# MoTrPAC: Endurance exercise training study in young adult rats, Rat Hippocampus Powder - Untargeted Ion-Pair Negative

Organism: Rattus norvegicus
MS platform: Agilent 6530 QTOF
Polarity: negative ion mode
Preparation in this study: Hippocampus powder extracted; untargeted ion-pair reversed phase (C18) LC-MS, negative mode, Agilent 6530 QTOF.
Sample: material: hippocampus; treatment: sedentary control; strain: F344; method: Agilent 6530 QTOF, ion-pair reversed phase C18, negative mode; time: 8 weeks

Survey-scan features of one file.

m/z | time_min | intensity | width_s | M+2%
1006.166 | 10.81 | 4.3e3 | 4 | -
707.078 | 10.81 | 3.7e3 | 6 | -
1028.147 | 10.81 | 3.6e3 | 5 | -
1050.129 | 10.81 | 2.2e3 | 4 | -
729.060 | 10.81 | 2.2e3 | 5 | -
1170.106 | 10.81 | 1.3e3 | 6 | -
302.052 | 10.83 | 3.7e3 | 7 | -
342.044 | 10.83 | 1.6e3 | 7 | -
827.056 | 10.83 | 1.5e3 | 7 | -
914.985 | 10.83 | 1.4e3 | 9 | -
432.127 | 10.83 | 1.3e3 | 8 | -
240.052 | 10.83 | 1.2e3 | 4 | -
641.133 | 10.83 | 1.1e3 | 5 | -
865.026 | 10.83 | 1.0e3 | 5 | -
893.004 | 10.84 | 3.4e3 | 9 | -
1087.135 | 10.84 | 1.8e3 | 5 | -
419.986 | 10.84 | 1.6e3 | 7 | -
1109.116 | 10.84 | 1.1e3 | 4 | -
777.054 | 10.84 | 1.0e3 | 9 | -
755.074 | 10.86 | 3.0e3 | 8 | -
587.979 | 10.86 | 1.5e3 | 8 | -
865.010 | 10.86 | 1.0e3 | 6 | -
776.110 | 10.88 | 2.1e3 | 6 | -
621.924 | 10.88 | 1.3e3 | 8 | -
606.931 | 10.88 | 1.1e3 | 6 | -
1050.942 | 10.89 | 2.1e3 | 6 | -
603.956 | 10.89 | 1.9e3 | 7 | -
1065.899 | 10.89 | 1.7e3 | 7 | -
739.203 | 10.89 | 1.6e3 | 8 | -
1072.919 | 10.89 | 1.6e3 | 6 | -
1068.906 | 10.89 | 1.3e3 | 7 | -
625.941 | 10.89 | 1.2e3 | 11 | -
1090.891 | 10.89 | 1.2e3 | 4 | -
728.153 | 10.89 | 1.2e3 | 8 | -
612.947 | 10.91 | 4.4e3 | 8 | -
766.066 | 10.91 | 4.2e3 | 7 | -
1100.911 | 10.91 | 1.5e3 | 8 | -
561.909 | 10.91 | 1.3e3 | 13 | -
549.954 | 10.93 | 2.2e3 | 9 | -
558.900 | 10.93 | 1.7e3 | 8 | -
824.179 | 10.93 | 1.2e3 | 13 | -
1122.893 | 10.93 | 1.1e3 | 7 | -
634.930 | 10.94 | 2.3e3 | 14 | -
719.909 | 10.94 | 1.7e3 | 10 | -
768.182 | 10.94 | 1.3e3 | 7 | -
793.927 | 10.94 | 1.1e3 | 6 | -
652.046 | 10.96 | 4.3e3 | 8 | -
674.026 | 10.98 | 1.3e3 | 7 | -
663.047 | 11.06 | 1.4e3 | 7 | -
656.829 | 11.11 | 1.1e3 | 5 | -
194.989 | 11.19 | 3.4e3 | 5 | -
459.193 | 11.19 | 1.6e3 | 6 | -
401.900 | 11.19 | 1.0e3 | 14 | -
178.977 | 11.21 | 3.1e3 | 8 | -
84.991 | 11.21 | 2.5e3 | 7 | -
115.921 | 11.21 | 2.1e3 | 7 | -
443.182 | 11.21 | 1.9e3 | 9 | -
131.945 | 11.21 | 1.6e3 | 16 | -
130.993 | 11.21 | 1.6e3 | 8 | -
116.928 | 11.21 | 1.1e3 | 15 | -
1146.067 | 11.23 | 3.7e3 | 9 | -
241.011 | 11.23 | 1.5e3 | 12 | -
945.133 | 11.23 | 1.2e3 | 7 | -
112.986 | 11.28 | 2.9e3 | 9 | -
1082.165 | 11.28 | 2.3e3 | 6 | -
226.995 | 11.28 | 1.9e3 | 22 | -
1093.659 | 11.28 | 1.6e3 | 6 | -
1129.092 | 11.28 | 1.5e3 | 5 | -
1109.123 | 11.28 | 1.4e3 | 5 | -
1131.105 | 11.28 | 1.4e3 | 6 | -
1168.047 | 11.28 | 1.2e3 | 8 | -
1104.151 | 11.28 | 1.0e3 | 6 | -
838.128 | 11.29 | 2.1e3 | 7 | -
377.190 | 11.29 | 1.6e3 | 12 | -
1147.070 | 11.29 | 1.3e3 | 14 | 67
1153.086 | 11.29 | 1.2e3 | 8 | -
132.924 | 11.33 | 2.8e3 | 51 | -
100.934 | 11.33 | 1.7e3 | 6 | -
535.085 | 11.33 | 1.2e3 | 10 | -
892.070 | 11.34 | 1.8e3 | 6 | -
889.028 | 11.34 | 9.9e2 | 6 | -
999.318 | 11.36 | 1.7e3 | 8 | -
908.043 | 11.36 | 1.4e3 | 7 | -
1106.275 | 11.36 | 1.2e3 | 7 | -
940.619 | 11.36 | 1.1e3 | 6 | -
99.926 | 11.36 | 1.0e3 | 17 | -
982.024 | 11.38 | 2.2e3 | 8 | -
395.148 | 11.38 | 1.2e3 | 14 | -
930.027 | 11.39 | 1.1e3 | 7 | -
1015.000 | 11.39 | 1.1e3 | 7 | -
830.097 | 11.46 | 2.5e3 | 8 | 20
852.084 | 11.48 | 1.4e3 | 6 | -
913.913 | 11.48 | 1.1e3 | 8 | -
366.265 | 11.51 | 2.9e3 | 9 | -
402.297 | 11.53 | 1.7e3 | 10 | -
910.148 | 11.53 | 1.4e3 | 9 | -
372.214 | 11.54 | 3.3e3 | 6 | -
399.323 | 11.54 | 2.7e3 | 8 | -
339.301 | 11.54 | 1.3e3 | 7 | -
612.249 | 11.56 | 2.3e3 | 6 | -
168.989 | 11.68 | 2.5e3 | 7 | -
477.184 | 11.68 | 2.3e3 | 8 | -
161.914 | 11.69 | 1.5e3 | 13 | -
911.764 | 11.71 | 1.7e3 | 34 | -
825.295 | 11.74 | 1.2e3 | 6 | -
316.921 | 11.79 | 1.8e3 | 44 | -
357.312 | 11.79 | 1.8e3 | 8 | -
259.001 | 11.83 | 2.0e3 | 7 | -
485.334 | 11.84 | 1.3e3 | 11 | -
339.301 | 11.93 | 4.0e3 | 9 | -
594.292 | 11.93 | 1.0e3 | 8 | -
868.065 | 11.93 | 9.8e2 | 19 | -
401.899 | 11.94 | 1.7e3 | 12 | -
244.986 | 11.96 | 2.4e3 | 10 | -
509.189 | 11.96 | 1.2e3 | 9 | -
276.992 | 11.96 | 1.0e3 | 14 | -
486.877 | 11.98 | 1.8e3 | 16 | -
343.259 | 11.99 | 1.4e3 | 6 | -
180.989 | 11.99 | 1.3e3 | 14 | -
1166.695 | 12.03 | 1.8e3 | 31 | -
826.787 | 12.04 | 2.1e3 | 31 | -
996.741 | 12.06 | 1.9e3 | 29 | -
143.991 | 12.06 | 1.1e3 | 45 | -
571.854 | 12.09 | 1.9e3 | 11 | -
656.831 | 12.09 | 1.7e3 | 37 | -
1081.718 | 12.09 | 1.5e3 | 32 | -
741.809 | 12.11 | 2.2e3 | 22 | -
432.272 | 12.13 | 2.7e3 | 11 | -
1163.324 | 12.13 | 2.0e3 | 6 | 40
357.313 | 12.13 | 1.5e3 | 8 | -
1141.342 | 12.14 | 3.5e3 | 7 | 30
469.029 | 12.19 | 1.8e3 | 13 | -
472.004 | 12.19 | 1.6e3 | 7 | -
551.033 | 12.19 | 1.5e3 | 12 | -
554.007 | 12.19 | 1.4e3 | 6 | -
595.992 | 12.19 | 1.0e3 | 7 | -
387.026 | 12.21 | 1.4e3 | 6 | -
545.016 | 12.22 | 2.5e3 | 11 | -
547.990 | 12.22 | 1.4e3 | 14 | -
119.035 | 12.22 | 1.2e3 | 10 | -
141.018 | 12.22 | 9.8e2 | 5 | -
587.006 | 12.24 | 1.3e3 | 18 | -
650.815 | 12.24 | 1.2e3 | 17 | -
430.329 | 12.26 | 1.6e3 | 13 | -
389.241 | 12.26 | 1.1e3 | 9 | -
705.978 | 12.26 | 1.0e3 | 12 | -
463.013 | 12.27 | 3.1e3 | 15 | -
505.003 | 12.27 | 2.2e3 | 11 | -
538.999 | 12.27 | 1.8e3 | 8 | -
627.020 | 12.27 | 1.8e3 | 10 | -
112.986 | 12.27 | 1.6e3 | 10 | -
580.990 | 12.27 | 1.2e3 | 12 | -
629.992 | 12.27 | 1.2e3 | 7 | -
498.983 | 12.27 | 1.0e3 | 12 | -
225.927 | 12.29 | 2.9e3 | 16 | -
621.003 | 12.29 | 1.8e3 | 8 | -
422.998 | 12.29 | 1.5e3 | 9 | -
381.010 | 12.29 | 1.4e3 | 15 | -
217.003 | 12.29 | 1.4e3 | 16 | -
669.006 | 12.29 | 1.3e3 | 24 | -
665.963 | 12.29 | 1.2e3 | 9 | -
583.962 | 12.29 | 1.1e3 | 11 | -
703.004 | 12.29 | 9.9e2 | 10 | -
589.979 | 12.31 | 1.6e3 | 19 | -
507.976 | 12.31 | 1.3e3 | 16 | -
262.977 | 12.31 | 1.3e3 | 8 | -
374.992 | 12.31 | 1.3e3 | 9 | -
750.941 | 12.31 | 1.1e3 | 5 | -
662.991 | 12.31 | 1.0e3 | 14 | -
465.987 | 12.32 | 1.5e3 | 15 | -
735.793 | 12.34 | 1.1e3 | 11 | -
1181.373 | 12.39 | 1.2e3 | 7 | 48
414.260 | 12.46 | 2.0e3 | 9 | -
730.621 | 12.49 | 1.0e3 | 11 | -
308.998 | 12.52 | 1.0e3 | 10 | -
879.890 | 12.57 | 1.0e3 | 6 | -
593.022 | 12.67 | 1.1e3 | 20 | -
595.999 | 12.69 | 1.1e3 | 32 | -
701.034 | 12.69 | 1.0e3 | 12 | -
554.007 | 12.71 | 1.0e3 | 16 | -
777.060 | 12.74 | 1.2e3 | 6 | -
339.302 | 12.74 | 1.0e3 | 14 | -
787.042 | 12.79 | 1.1e3 | 15 | -
653.022 | 12.81 | 1.1e3 | 6 | -
577.034 | 12.81 | 1.1e3 | 13 | -
721.038 | 12.81 | 1.0e3 | 16 | -
743.046 | 12.81 | 1.0e3 | 14 | -
703.030 | 12.82 | 1.1e3 | 8 | -
641.037 | 12.82 | 1.1e3 | 11 | -
474.234 | 12.84 | 1.2e3 | 8 | -
619.028 | 12.84 | 1.1e3 | 15 | -
663.027 | 12.84 | 1.0e3 | 6 | -
425.340 | 12.86 | 1.4e3 | 8 | -
623.043 | 12.87 | 9.9e2 | 24 | -
655.043 | 12.89 | 1.2e3 | 9 | -
687.032 | 12.89 | 1.1e3 | 14 | -
565.046 | 12.89 | 1.0e3 | 7 | -
757.039 | 12.91 | 1.0e3 | 14 | -
657.033 | 12.92 | 1.1e3 | 7 | -
789.049 | 12.92 | 1.0e3 | 6 | -
